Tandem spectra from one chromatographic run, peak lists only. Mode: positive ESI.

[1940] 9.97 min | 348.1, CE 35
{136.1, 1.00}, {119.1, 0.05}

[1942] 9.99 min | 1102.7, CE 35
{665.2, 1.00}, {666.3, 0.75}, {1084.7, 0.35}, {647.3, 0.28}, {648.4, 0.21}, {1044.4, 0.19}, {485.4, 0.19}, {486.3, 0.19}, {1083.6, 0.14}, {892.3, 0.13}, {1043.5, 0.11}, {607.3, 0.09}, {608.3, 0.09}, {339.2, 0.09}

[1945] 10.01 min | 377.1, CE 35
{309.0, 1.00}, {308.0, 0.30}

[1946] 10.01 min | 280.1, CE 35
{118.1, 1.00}, {244.1, 0.26}, {262.2, 0.16}, {165.2, 0.09}, {263.2, 0.08}, {265.1, 0.07}, {128.2, 0.05}, {248.3, 0.05}, {245.1, 0.05}, {202.0, 0.05}, {236.1, 0.05}, {264.5, 0.04}, {238.0, 0.04}, {249.3, 0.04}

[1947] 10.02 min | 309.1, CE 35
{180.1, 1.00}, {179.1, 0.86}, {162.0, 0.26}, {163.1, 0.25}, {234.1, 0.23}, {291.1, 0.15}, {233.1, 0.07}, {262.9, 0.07}, {245.1, 0.06}, {280.9, 0.05}, {292.2, 0.04}, {246.2, 0.02}, {144.1, 0.02}

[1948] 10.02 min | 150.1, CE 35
{133.0, 1.00}, {104.0, 0.33}

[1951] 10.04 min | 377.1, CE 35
{309.1, 1.00}, {308.0, 0.29}

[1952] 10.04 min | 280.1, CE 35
{118.1, 1.00}, {249.1, 0.15}, {244.1, 0.13}, {262.2, 0.08}, {263.4, 0.08}, {165.2, 0.07}, {205.9, 0.07}, {205.0, 0.07}, {265.0, 0.06}, {149.3, 0.04}, {245.3, 0.04}, {202.1, 0.04}, {209.3, 0.04}, {237.7, 0.03}

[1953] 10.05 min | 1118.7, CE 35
{1069.5, 1.00}, {499.0, 0.37}, {664.2, 0.19}

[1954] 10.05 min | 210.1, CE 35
{192.9, 1.00}, {175.1, 0.06}

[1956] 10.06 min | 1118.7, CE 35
{952.4, 1.00}

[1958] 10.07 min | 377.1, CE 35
{309.0, 1.00}, {308.0, 0.30}

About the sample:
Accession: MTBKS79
